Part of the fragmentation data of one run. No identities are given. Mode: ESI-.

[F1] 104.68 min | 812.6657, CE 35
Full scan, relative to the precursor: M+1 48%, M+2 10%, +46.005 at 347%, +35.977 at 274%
632.710 : 100.0; 650.687 : 53.3
369.455 : 7.8; 323.391 : 3.2

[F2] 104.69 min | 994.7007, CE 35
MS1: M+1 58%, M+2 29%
958.592 : 100.0; 959.667 : 67.3

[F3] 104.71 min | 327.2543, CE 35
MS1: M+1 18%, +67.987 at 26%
255.252 : 100.0

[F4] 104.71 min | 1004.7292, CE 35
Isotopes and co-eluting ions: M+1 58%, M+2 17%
968.544 : 100.0; 986.079 : 28.7
748.500 : 14.7; 975.732 : 13.8
873.946 : 13.0; 986.906 : 11.5
708.231 : 10.4; 680.885 : 9.9
788.554 : 7.7; 943.270 : 7.0
972.926 : 6.9; 929.163 : 6.7
856.143 : 6.5; 950.353 : 6.5
960.110 : 6.4; 644.666 : 5.3
818.894 : 3.6; 961.907 : 3.1

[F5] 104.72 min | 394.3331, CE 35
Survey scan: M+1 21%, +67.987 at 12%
130.018 : 100.0; 350.475 : 27.6

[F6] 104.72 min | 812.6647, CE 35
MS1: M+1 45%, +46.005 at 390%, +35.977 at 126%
632.640 : 100.0; 650.736 : 54.5
369.287 : 10.0; 650.117 : 4.6

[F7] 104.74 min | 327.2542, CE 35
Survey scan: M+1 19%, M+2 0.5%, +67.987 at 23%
255.246 : 100.0; 239.250 : 4.2

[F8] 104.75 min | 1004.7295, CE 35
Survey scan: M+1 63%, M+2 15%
968.636 : 100.0; 986.212 : 26.4
748.872 : 19.2; 943.876 : 19.1
922.369 : 12.3; 933.034 : 10.0
834.359 : 9.5; 947.110 : 8.5
833.611 : 8.3; 944.856 : 7.6
733.628 : 7.1; 857.693 : 6.9
960.969 : 6.5; 827.141 : 6.3
903.828 : 6.2; 874.466 : 5.9
372.007 : 5.5; 830.558 : 5.4

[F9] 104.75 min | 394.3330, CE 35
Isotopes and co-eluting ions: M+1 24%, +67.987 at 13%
130.070 : 100.0

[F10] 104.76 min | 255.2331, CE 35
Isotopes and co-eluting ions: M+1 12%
237.198 : 100.0; 211.204 : 42.5
166.991 : 11.4; 209.188 : 5.5

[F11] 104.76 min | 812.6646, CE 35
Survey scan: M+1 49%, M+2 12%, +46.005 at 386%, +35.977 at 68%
632.668 : 100.0; 650.647 : 48.0

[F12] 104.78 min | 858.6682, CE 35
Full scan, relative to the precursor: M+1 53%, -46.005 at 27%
841.517 : 100.0; 842.141 : 54.2
797.803 : 33.3; 791.654 : 27.1
779.772 : 25.4; 733.685 : 25.3
815.629 : 25.1; 588.547 : 25.0
822.850 : 21.7; 597.455 : 20.7
348.099 : 13.5; 660.631 : 13.3
572.646 : 12.7; 812.851 : 12.2
646.860 : 12.2; 787.687 : 12.2
843.330 : 11.8; 748.851 : 10.4

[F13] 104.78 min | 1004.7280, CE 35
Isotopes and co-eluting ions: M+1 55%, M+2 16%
968.511 : 100.0; 985.704 : 48.6
748.530 : 38.3; 693.387 : 23.8
648.237 : 23.5; 587.892 : 21.7
986.933 : 21.3; 661.722 : 18.4
944.046 : 15.5; 813.665 : 14.2
944.774 : 13.4; 925.528 : 13.4
397.335 : 12.7; 933.919 : 12.3
517.098 : 12.0; 858.868 : 11.9
788.493 : 11.5; 854.073 : 11.5

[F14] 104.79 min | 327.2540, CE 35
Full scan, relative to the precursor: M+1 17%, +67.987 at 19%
255.253 : 100.0; 256.258 : 95.9
239.249 : 37.2; 240.203 : 12.8
309.309 : 10.4; 310.353 : 4.8
184.963 : 3.3

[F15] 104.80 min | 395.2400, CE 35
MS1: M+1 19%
323.225 : 100.0; 327.259 : 66.7
129.998 : 36.8; 350.406 : 9.9

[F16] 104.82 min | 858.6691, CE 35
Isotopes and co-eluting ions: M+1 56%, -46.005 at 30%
815.947 : 100.0; 797.967 : 63.2
841.875 : 50.0; 823.850 : 34.1
770.767 : 34.0; 840.697 : 29.9
791.685 : 29.4; 579.009 : 22.8
671.246 : 22.7; 731.688 : 22.4
799.929 : 21.4; 762.994 : 20.9
844.311 : 19.4; 705.494 : 18.2
813.882 : 18.0; 553.479 : 17.0
814.753 : 17.0; 801.969 : 16.3

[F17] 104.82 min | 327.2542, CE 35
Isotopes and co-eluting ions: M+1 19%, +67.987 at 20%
256.318 : 100.0; 255.241 : 73.6
309.215 : 5.3

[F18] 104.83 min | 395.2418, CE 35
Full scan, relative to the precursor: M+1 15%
323.288 : 100.0; 327.239 : 62.2
129.992 : 25.7; 350.434 : 7.3

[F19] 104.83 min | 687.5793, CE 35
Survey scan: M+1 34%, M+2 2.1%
641.777 : 100.0

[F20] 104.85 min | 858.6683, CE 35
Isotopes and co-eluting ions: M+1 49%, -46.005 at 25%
815.937 : 100.0; 797.891 : 90.1
842.030 : 83.0; 841.154 : 70.5
529.384 : 51.7; 855.453 : 47.6
572.288 : 40.6; 659.490 : 29.8
311.157 : 28.9; 823.655 : 28.8
732.224 : 27.5; 763.857 : 22.7
775.349 : 22.3; 799.162 : 22.0
822.453 : 21.5; 685.952 : 19.6
544.367 : 18.4; 415.329 : 17.8

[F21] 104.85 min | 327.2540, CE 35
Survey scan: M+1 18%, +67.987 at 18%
256.239 : 100.0; 255.241 : 78.7
239.283 : 41.9; 240.276 : 15.2
309.266 : 11.1; 310.295 : 7.3

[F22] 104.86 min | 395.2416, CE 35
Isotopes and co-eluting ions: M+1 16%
323.313 : 100.0; 327.231 : 62.7
130.009 : 20.7; 350.418 : 6.2

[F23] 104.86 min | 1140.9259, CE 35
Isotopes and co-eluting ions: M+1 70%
812.555 : 100.0; 810.523 : 7.3
1074.715 : 7.0; 1066.229 : 5.5
906.877 : 4.6; 632.689 : 4.2
1093.756 : 4.0; 1050.479 : 4.0
1122.883 : 3.5

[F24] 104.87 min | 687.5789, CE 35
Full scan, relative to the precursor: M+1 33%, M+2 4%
641.658 : 100.0

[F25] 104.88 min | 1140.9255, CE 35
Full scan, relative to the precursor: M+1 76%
812.757 : 100.0; 811.983 : 22.0
855.795 : 14.8; 1122.332 : 14.4
857.479 : 6.2; 1122.984 : 6.1
760.578 : 3.7

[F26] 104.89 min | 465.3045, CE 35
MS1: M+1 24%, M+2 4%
448.375 : 100.0; 447.378 : 86.1
449.335 : 72.5; 446.362 : 36.1
450.471 : 19.8; 421.331 : 9.0
208.957 : 7.3; 396.342 : 6.6
210.991 : 6.1

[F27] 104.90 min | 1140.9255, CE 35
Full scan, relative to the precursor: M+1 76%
812.539 : 100.0

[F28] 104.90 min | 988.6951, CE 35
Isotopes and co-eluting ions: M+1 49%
927.838 : 100.0; 944.013 : 92.3
970.942 : 42.6; 970.043 : 39.7
930.028 : 30.7; 751.741 : 21.3
673.460 : 21.1; 928.641 : 20.0
432.392 : 19.9; 912.202 : 19.8
633.951 : 17.4; 465.697 : 14.7
766.805 : 14.6; 920.791 : 14.3
858.290 : 14.3; 955.060 : 13.3
818.227 : 12.6; 903.169 : 12.0

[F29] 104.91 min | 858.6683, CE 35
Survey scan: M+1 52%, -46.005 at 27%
841.721 : 100.0; 813.799 : 78.6
797.957 : 44.7; 832.847 : 43.1
816.066 : 42.4; 802.091 : 38.7
799.044 : 37.5; 843.249 : 37.1
842.408 : 33.2; 596.539 : 29.1
817.006 : 28.8; 799.963 : 27.4
729.230 : 25.4; 578.759 : 24.0
647.533 : 23.8; 697.475 : 23.4
845.029 : 20.7; 665.349 : 18.9

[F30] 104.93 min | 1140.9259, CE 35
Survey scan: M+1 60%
812.650 : 100.0; 632.721 : 9.0
1123.028 : 8.5; 1097.411 : 5.7
1080.864 : 5.4; 1084.216 : 5.3
1025.115 : 5.2; 812.014 : 4.4
1081.556 : 4.3; 1122.124 : 4.1
650.615 : 4.1; 730.083 : 3.6
326.222 : 3.6; 853.883 : 3.4

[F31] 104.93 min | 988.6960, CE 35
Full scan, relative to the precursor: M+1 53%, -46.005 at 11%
970.180 : 100.0; 930.022 : 73.4
942.432 : 61.4; 969.440 : 42.4
911.436 : 40.1; 971.240 : 39.4
872.137 : 35.8; 898.197 : 35.7
943.943 : 34.1; 928.127 : 29.3
958.259 : 28.7; 604.108 : 27.2
845.575 : 25.7; 901.118 : 22.5
899.880 : 20.2; 817.722 : 19.3
921.050 : 18.5; 913.914 : 18.1

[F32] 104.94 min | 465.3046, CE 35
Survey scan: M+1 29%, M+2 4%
447.411 : 100.0; 448.360 : 80.2
449.407 : 67.9; 446.484 : 34.3
450.480 : 19.9; 421.476 : 8.8
211.045 : 7.4; 210.087 : 4.9

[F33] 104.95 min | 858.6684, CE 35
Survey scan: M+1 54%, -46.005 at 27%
842.828 : 100.0; 801.904 : 68.3
816.938 : 63.3; 815.873 : 59.1
813.821 : 42.8; 842.065 : 41.8
814.673 : 38.9; 779.827 : 34.0
589.746 : 33.5; 792.612 : 32.9
602.833 : 32.8; 654.527 : 31.4
798.932 : 27.8; 818.592 : 27.5
823.458 : 26.3; 652.468 : 26.2
465.435 : 25.2; 339.142 : 24.3

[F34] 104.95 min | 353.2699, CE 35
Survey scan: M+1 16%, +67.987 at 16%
281.304 : 100.0; 335.334 : 7.9

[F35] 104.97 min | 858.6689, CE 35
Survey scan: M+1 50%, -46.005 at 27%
791.038 : 100.0; 840.078 : 98.5
643.945 : 96.2; 813.676 : 73.5
345.966 : 70.5; 822.568 : 55.8
827.905 : 51.9; 773.882 : 51.6
758.009 : 50.9; 829.953 : 50.6
830.854 : 49.9; 812.231 : 44.0
841.277 : 40.3; 790.043 : 37.8
591.716 : 30.9; 814.357 : 29.9
771.971 : 29.6; 647.741 : 25.1

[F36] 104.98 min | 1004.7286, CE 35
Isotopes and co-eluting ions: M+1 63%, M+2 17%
986.053 : 100.0; 931.036 : 70.7
969.708 : 69.0; 988.039 : 60.0
834.817 : 54.8; 948.315 : 38.2
534.780 : 36.3; 655.571 : 34.2
809.554 : 32.1; 836.246 : 32.0
487.111 : 31.6; 919.041 : 27.4
715.781 : 24.9; 961.997 : 22.2
681.639 : 21.6; 944.138 : 21.5
945.366 : 20.8; 650.173 : 18.3

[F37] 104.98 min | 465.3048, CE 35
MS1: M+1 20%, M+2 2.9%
447.346 : 100.0; 448.363 : 82.9
449.380 : 74.2; 446.355 : 34.1
450.377 : 14.3; 211.037 : 9.2
210.027 : 6.0; 405.369 : 5.9
421.506 : 4.5; 209.151 : 3.4

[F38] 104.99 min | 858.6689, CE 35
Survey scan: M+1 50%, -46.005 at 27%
841.978 : 100.0; 814.425 : 49.3
815.356 : 43.9; 842.831 : 35.4
772.817 : 24.3; 845.128 : 23.9
824.782 : 23.6; 799.854 : 18.8
798.878 : 17.9; 434.683 : 17.6
832.147 : 17.1; 680.346 : 16.8
760.712 : 16.6; 800.883 : 15.4
635.727 : 15.2; 754.692 : 12.6
730.245 : 12.5; 329.382 : 10.6

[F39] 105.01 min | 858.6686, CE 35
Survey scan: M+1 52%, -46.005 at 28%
839.863 : 100.0; 822.687 : 79.4
840.926 : 72.2; 797.993 : 68.6
708.111 : 65.3; 813.883 : 49.0
789.764 : 39.9; 575.354 : 37.8
790.606 : 36.8; 717.855 : 35.2
759.642 : 34.2; 650.971 : 33.2
812.844 : 23.1; 795.737 : 22.6
843.443 : 21.0; 802.768 : 19.9
646.673 : 19.5; 786.484 : 18.1

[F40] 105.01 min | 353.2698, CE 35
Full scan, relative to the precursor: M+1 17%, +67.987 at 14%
281.312 : 100.0

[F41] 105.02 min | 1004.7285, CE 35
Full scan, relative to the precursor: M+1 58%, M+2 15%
969.151 : 100.0; 987.779 : 55.7
961.492 : 55.6; 941.032 : 55.4
747.252 : 42.6; 986.153 : 40.9
977.328 : 39.6; 814.843 : 39.5
805.603 : 36.5; 824.446 : 36.5
947.889 : 34.2; 988.380 : 32.0
363.359 : 28.8; 663.541 : 25.2
972.022 : 24.5; 969.783 : 22.6
629.081 : 18.5; 485.804 : 18.3

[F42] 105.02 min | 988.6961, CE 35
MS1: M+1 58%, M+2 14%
969.797 : 100.0; 833.048 : 69.8
929.933 : 69.4; 944.404 : 60.8
971.221 : 57.5; 927.123 : 56.4
914.378 : 47.5; 952.712 : 45.9
926.138 : 45.1; 512.720 : 40.6
928.343 : 39.9; 893.538 : 36.7
945.154 : 33.8; 675.587 : 33.1
303.833 : 32.7; 729.963 : 30.7
920.782 : 30.2; 688.241 : 28.1

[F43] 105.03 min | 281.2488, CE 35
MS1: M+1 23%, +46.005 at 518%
263.173 : 100.0; 239.286 : 24.4
237.147 : 13.3; 265.207 : 8.3
211.228 : 6.3; 96.887 : 6.2
82.994 : 5.1; 153.201 : 5.0
147.084 : 4.3; 264.162 : 4.0
213.077 : 3.7; 182.897 : 3.2

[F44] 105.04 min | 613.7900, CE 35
551.550 : 100.0; 581.724 : 62.6
472.438 : 38.0; 356.120 : 34.0
433.487 : 33.0; 568.492 : 29.8
567.841 : 21.8

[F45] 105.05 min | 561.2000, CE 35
473.288 : 100.0; 407.352 : 75.0
503.892 : 44.6; 525.425 : 41.8

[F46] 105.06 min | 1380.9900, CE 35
761.492 : 100.0; 1026.709 : 60.3
1066.688 : 55.8; 813.771 : 45.6
674.246 : 43.3; 1295.889 : 26.4

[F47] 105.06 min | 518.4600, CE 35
501.490 : 100.0; 474.224 : 49.0
511.505 : 25.9; 430.303 : 17.6
444.238 : 15.1; 461.314 : 9.2
450.919 : 9.1; 237.073 : 8.6
473.079 : 8.6; 265.200 : 7.6
503.401 : 7.5

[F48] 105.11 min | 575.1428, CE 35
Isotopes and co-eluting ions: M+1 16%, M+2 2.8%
531.050 : 100.0; 501.194 : 15.8
519.164 : 5.2; 190.948 : 3.2

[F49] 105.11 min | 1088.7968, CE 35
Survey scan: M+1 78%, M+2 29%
1043.965 : 100.0; 1043.046 : 83.0
758.994 : 28.9; 1000.584 : 28.5
1015.289 : 25.7; 759.614 : 21.9
1046.736 : 17.3; 998.897 : 16.9
1044.912 : 15.9; 942.983 : 13.2
803.969 : 12.7; 1076.680 : 11.2
982.211 : 9.0; 1071.568 : 8.4
817.546 : 6.7; 1025.073 : 6.1
517.358 : 5.7; 997.231 : 4.3

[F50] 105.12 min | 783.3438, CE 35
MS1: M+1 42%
427.240 : 100.0; 401.262 : 84.6
637.546 : 69.3; 739.396 : 49.1
383.161 : 26.8; 357.260 : 25.6
738.724 : 20.7; 709.359 : 18.1
255.307 : 14.0; 636.670 : 11.6
499.328 : 8.6; 313.201 : 8.4
311.130 : 8.1; 693.768 : 7.3
737.249 : 4.0; 339.308 : 3.4

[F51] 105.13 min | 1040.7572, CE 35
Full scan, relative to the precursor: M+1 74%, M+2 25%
994.804 : 100.0; 994.192 : 99.8
784.491 : 67.6; 997.078 : 38.0
1014.714 : 33.0; 966.710 : 33.0
1022.507 : 31.2; 951.541 : 31.0
710.685 : 28.1; 894.172 : 27.2
683.707 : 25.0; 757.438 : 17.6
739.989 : 17.4; 996.324 : 16.2
758.299 : 15.0; 769.367 : 14.7
691.111 : 13.9; 984.797 : 13.5

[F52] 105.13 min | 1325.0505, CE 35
994.682 : 100.0; 1280.197 : 69.6
1303.601 : 68.6; 1251.542 : 39.0
1253.309 : 29.9; 1042.618 : 29.2
748.001 : 23.2; 1307.303 : 22.2
1019.871 : 20.9; 791.472 : 14.7
700.703 : 14.6; 1182.468 : 12.8
947.608 : 12.4; 703.534 : 11.0
1175.793 : 11.0; 1069.373 : 10.4
683.594 : 9.1; 1235.687 : 9.1

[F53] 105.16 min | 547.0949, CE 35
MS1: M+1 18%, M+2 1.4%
401.116 : 100.0; 190.848 : 33.7
503.072 : 27.4; 502.207 : 13.7
473.217 : 6.5; 357.274 : 5.2
472.324 : 3.3

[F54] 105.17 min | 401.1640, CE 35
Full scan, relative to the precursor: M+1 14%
357.183 : 100.0

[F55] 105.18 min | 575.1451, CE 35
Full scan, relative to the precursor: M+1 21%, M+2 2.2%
531.166 : 100.0; 501.083 : 22.7
530.358 : 17.4; 429.191 : 8.2
519.010 : 6.2; 428.276 : 5.5
529.145 : 5.3; 545.048 : 4.6
487.016 : 4.4; 457.206 : 3.7

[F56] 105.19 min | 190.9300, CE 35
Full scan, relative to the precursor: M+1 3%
146.861 : 100.0

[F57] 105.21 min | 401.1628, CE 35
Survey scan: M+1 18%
357.098 : 100.0; 382.904 : 3.5
354.942 : 3.1

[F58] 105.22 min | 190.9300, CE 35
146.895 : 100.0

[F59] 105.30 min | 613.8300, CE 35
567.454 : 100.0; 595.463 : 84.8
569.593 : 77.9; 568.425 : 40.0
570.524 : 34.1; 525.881 : 26.4
546.011 : 23.9; 524.743 : 22.8
523.942 : 20.1; 541.602 : 18.0
596.249 : 17.6; 521.806 : 14.0
506.943 : 13.0; 577.992 : 12.8
465.004 : 11.9; 545.009 : 11.2
585.678 : 11.2; 586.902 : 9.7

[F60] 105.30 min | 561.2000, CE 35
516.853 : 100.0; 514.730 : 86.9
515.705 : 80.9; 542.798 : 80.3
517.791 : 75.1; 492.856 : 59.6
525.410 : 48.1; 470.757 : 35.1
493.912 : 32.6; 543.936 : 32.5
533.946 : 28.5; 500.779 : 26.6
501.970 : 26.2; 498.794 : 22.9
534.788 : 21.8; 477.814 : 21.6
415.995 : 20.1; 503.692 : 17.2

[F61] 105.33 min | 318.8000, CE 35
275.024 : 100.0; 301.101 : 58.7
128.891 : 55.9; 170.889 : 47.9
272.842 : 38.5; 300.312 : 32.0
174.891 : 29.2; 287.988 : 25.3
283.916 : 21.3; 288.858 : 20.3
291.837 : 15.9; 315.039 : 14.8
219.079 : 12.7; 254.981 : 10.3
292.804 : 10.1; 290.880 : 10.0
211.052 : 9.3; 249.099 : 8.9

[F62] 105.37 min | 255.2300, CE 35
210.933 : 100.0; 219.941 : 63.9
211.907 : 18.2; 199.996 : 15.4
209.030 : 15.0; 236.976 : 13.7
219.226 : 11.8; 227.227 : 10.2
183.921 : 7.8; 218.070 : 6.4
164.991 : 5.9; 228.005 : 5.4
228.957 : 4.9; 237.873 : 3.5
163.964 : 3.1; 223.986 : 3.0

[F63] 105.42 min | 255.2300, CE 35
210.874 : 100.0; 219.985 : 57.9
218.925 : 25.0; 237.027 : 23.0
227.938 : 18.6; 211.880 : 17.8
217.905 : 14.2; 225.056 : 13.6
237.867 : 9.9; 171.870 : 9.0
213.974 : 8.1; 208.941 : 7.7
199.990 : 7.4; 155.878 : 5.8
154.943 : 5.7; 226.953 : 4.0
181.983 : 3.9; 222.981 : 3.1

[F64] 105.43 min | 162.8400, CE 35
135.028 : 100.0; 118.852 : 76.4
106.750 : 19.4; 144.634 : 13.4
131.707 : 10.3; 135.816 : 10.0
146.067 : 9.8

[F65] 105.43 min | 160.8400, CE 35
132.822 : 100.0; 116.964 : 84.7
131.012 : 65.2; 129.950 : 39.3
102.131 : 31.1; 131.838 : 21.1

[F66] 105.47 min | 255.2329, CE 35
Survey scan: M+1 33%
210.823 : 100.0; 219.945 : 37.1
237.040 : 24.1; 211.830 : 15.0
216.915 : 14.7; 218.970 : 13.5
208.824 : 11.0; 217.936 : 10.4
183.078 : 7.7; 195.012 : 7.7
183.942 : 6.6; 199.875 : 6.2
228.008 : 5.5; 213.944 : 4.5
229.244 : 4.4; 180.969 : 4.4
200.762 : 3.8; 168.106 : 3.2

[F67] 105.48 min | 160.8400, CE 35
116.863 : 100.0; 130.974 : 60.2
143.035 : 37.0; 132.989 : 20.8
70.948 : 16.9

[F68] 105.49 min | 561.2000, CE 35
542.737 : 100.0; 543.759 : 58.3
515.962 : 57.8; 516.861 : 57.7
515.247 : 43.2; 470.881 : 41.4
517.846 : 36.1; 489.591 : 34.8
488.023 : 31.1; 533.810 : 28.6
473.051 : 28.0; 518.994 : 22.6
475.942 : 21.6; 492.839 : 20.4
493.775 : 20.3; 534.646 : 20.0
499.128 : 17.1; 528.778 : 15.0

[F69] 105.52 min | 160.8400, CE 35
130.928 : 100.0; 117.007 : 72.4
101.070 : 35.4; 142.995 : 31.1

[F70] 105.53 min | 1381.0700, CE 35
1189.670 : 100.0; 1333.993 : 67.9
1294.204 : 66.8; 1351.251 : 54.2
1209.658 : 51.4; 1178.477 : 46.0
1272.649 : 32.1; 1310.875 : 28.1
1362.401 : 24.3; 1220.594 : 22.3
1316.467 : 14.6

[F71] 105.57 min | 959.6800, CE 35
941.389 : 100.0; 891.692 : 56.9
913.391 : 45.4; 923.187 : 26.7
935.172 : 16.2; 915.486 : 16.1
844.474 : 14.9; 888.279 : 12.6
936.110 : 12.2; 904.329 : 11.1
897.545 : 9.8; 884.381 : 9.6
856.473 : 9.5; 785.088 : 9.2
869.686 : 9.0; 895.465 : 8.8
813.537 : 7.6; 642.992 : 7.3

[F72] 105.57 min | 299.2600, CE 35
281.096 : 100.0; 255.947 : 42.6
253.145 : 38.7; 281.915 : 28.1
254.991 : 26.0; 271.840 : 24.6
253.970 : 21.3; 260.871 : 11.4
270.858 : 11.3; 209.929 : 10.8
225.859 : 9.8; 139.172 : 8.7
160.877 : 7.3; 266.725 : 6.4
153.913 : 5.3; 263.218 : 5.1
171.949 : 4.4; 250.994 : 3.8

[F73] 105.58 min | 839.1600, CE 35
820.783 : 100.0; 792.326 : 76.7
771.618 : 48.7; 774.834 : 36.3
706.855 : 31.0; 793.701 : 30.8
808.335 : 30.6; 819.982 : 30.0
767.406 : 27.9; 751.641 : 27.6
802.332 : 27.1; 729.653 : 26.7
749.467 : 25.4; 735.717 : 23.2
794.836 : 22.3; 824.461 : 21.4
795.612 : 20.2; 764.593 : 19.9

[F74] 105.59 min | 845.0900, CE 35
826.470 : 100.0; 776.803 : 70.2
817.620 : 69.4; 798.712 : 65.5
809.202 : 50.6; 771.351 : 47.7
801.372 : 40.7; 827.139 : 38.9
793.071 : 32.6; 709.291 : 27.5
698.321 : 24.4; 773.496 : 22.7
750.833 : 20.4; 782.773 : 17.9
736.510 : 17.3; 799.604 : 16.8
720.472 : 16.3; 787.491 : 16.0

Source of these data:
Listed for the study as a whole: food metagenome, blank sample
Acquired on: LTQ-FT (Thermo Fisher Scientific)
This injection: organism: food metagenome; food: Cheese (Parmesan)
Project: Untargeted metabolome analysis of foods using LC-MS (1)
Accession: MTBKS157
